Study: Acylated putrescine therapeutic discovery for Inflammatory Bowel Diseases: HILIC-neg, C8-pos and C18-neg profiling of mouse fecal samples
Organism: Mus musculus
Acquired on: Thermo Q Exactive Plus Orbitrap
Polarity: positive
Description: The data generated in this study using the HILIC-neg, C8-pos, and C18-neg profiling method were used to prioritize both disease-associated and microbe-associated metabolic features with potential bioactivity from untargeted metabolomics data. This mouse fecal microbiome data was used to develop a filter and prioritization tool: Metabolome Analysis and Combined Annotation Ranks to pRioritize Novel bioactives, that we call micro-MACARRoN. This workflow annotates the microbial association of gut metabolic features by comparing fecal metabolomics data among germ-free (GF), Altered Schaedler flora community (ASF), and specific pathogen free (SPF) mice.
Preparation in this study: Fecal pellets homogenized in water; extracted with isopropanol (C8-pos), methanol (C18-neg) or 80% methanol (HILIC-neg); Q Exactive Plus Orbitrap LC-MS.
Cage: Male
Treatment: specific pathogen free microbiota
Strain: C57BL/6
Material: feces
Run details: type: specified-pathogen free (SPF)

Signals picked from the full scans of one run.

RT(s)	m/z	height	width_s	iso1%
28	236.071	6.0e6	14	-
34	268.176	4.8e6	3	13
35	265.111	4.6e6	3	12
35	346.089	2.2e6	2	-
36	222.019	7.9e6	2	5
36	330.115	2.7e6	3	13
36	280.091	2.1e6	2	8
36	260.110	1.9e6	2	9
36	356.217	1.7e6	6	20
36	243.134	4.0e6	5	12
36	260.053	1.9e6	4	10
37	227.139	7.0e6	4	12
37	244.079	3.0e6	5	9
37	264.144	2.6e6	5	11
37	266.186	1.4e6	4	15
37	308.196	3.9e6	7	17
37	311.121	2.8e6	5	14
37	261.094	1.7e6	5	11
37	258.110	2.1e6	6	-
37	398.228	1.5e6	5	-
38	271.122	3.8e6	4	13
38	434.189	3.1e6	4	-
41	278.232	1.4e6	3	20
42	613.282	1.1e7	2	30
42	417.202	9.8e6	3	25
42	401.207	8.4e6	4	24
42	439.184	4.3e6	6	-
42	229.155	2.8e6	3	13
42	423.189	2.7e6	6	-
42	430.210	2.4e6	3	29
42	372.168	2.3e6	3	17
42	359.163	1.8e6	3	25
42	324.192	1.6e6	4	-
42	407.229	1.4e6	3	16
42	455.158	1.4e6	5	24
42	549.291	1.6e6	3	43
42	621.312	1.4e6	3	35
43	287.146	1.4e6	3	-
45	323.206	2.1e6	3	19
45	398.275	1.5e6	3	20
153	423.188	2.6e6	6	25
153	401.206	1.6e6	6	25
171	236.071	8.4e6	160	11
182	463.184	1.6e6	4	28
187	541.265	1.9e6	4	31
194	340.233	2.9e6	6	16
194	323.206	5.6e6	6	17
201	428.285	1.4e6	5	21
206	585.291	3.5e6	5	32
206	618.237	1.7e6	3	33
206	607.273	1.5e6	5	36
206	613.281	3.0e7	3	31
206	533.325	1.8e6	5	32
206	498.288	1.5e6	3	33
207	398.274	1.7e7	5	20
207	381.248	4.5e6	4	20
207	403.230	1.9e6	4	19
207	489.306	5.0e6	3	28
207	511.288	2.2e6	3	28
208	252.157	1.4e6	3	15
209	412.236	1.3e6	4	17
209	442.300	1.8e6	4	25
209	266.172	3.5e6	8	15
210	226.180	8.6e6	8	14
211	486.327	1.8e6	3	26
211	282.203	9.9e6	6	-
215	402.285	2.8e6	3	24
216	456.316	2.2e7	4	23
217	266.172	7.2e6	3	14
217	244.190	5.9e6	3	14
217	226.180	1.9e7	3	14
217	500.342	2.1e6	3	29
217	597.287	1.4e6	3	31
218	228.195	2.5e7	3	14
218	282.203	1.6e7	3	16
218	544.368	1.5e6	3	29
219	250.177	3.2e6	3	13
219	276.195	5.1e6	3	19
219	316.188	2.3e6	4	17
220	490.291	3.5e6	3	30
221	327.008	7.3e6	3	10
221	331.002	2.2e6	3	10
221	298.198	1.5e6	3	17
223	514.358	2.0e7	4	25
224	361.284	4.1e6	3	25
224	258.206	4.6e6	4	16
224	280.188	1.5e6	4	-
224	558.384	1.9e6	3	28
224	401.277	1.4e6	4	26
225	379.295	8.2e6	3	23
225	602.410	1.3e6	3	32
225	319.190	1.6e6	3	22
225	593.333	6.6e6	4	38
225	591.317	2.8e6	3	37
225	615.315	2.0e6	4	35
225	394.225	1.6e6	3	22
225	359.182	1.4e6	3	21
226	595.349	5.7e6	4	42
226	383.326	1.4e6	3	26
227	296.219	4.2e6	4	16
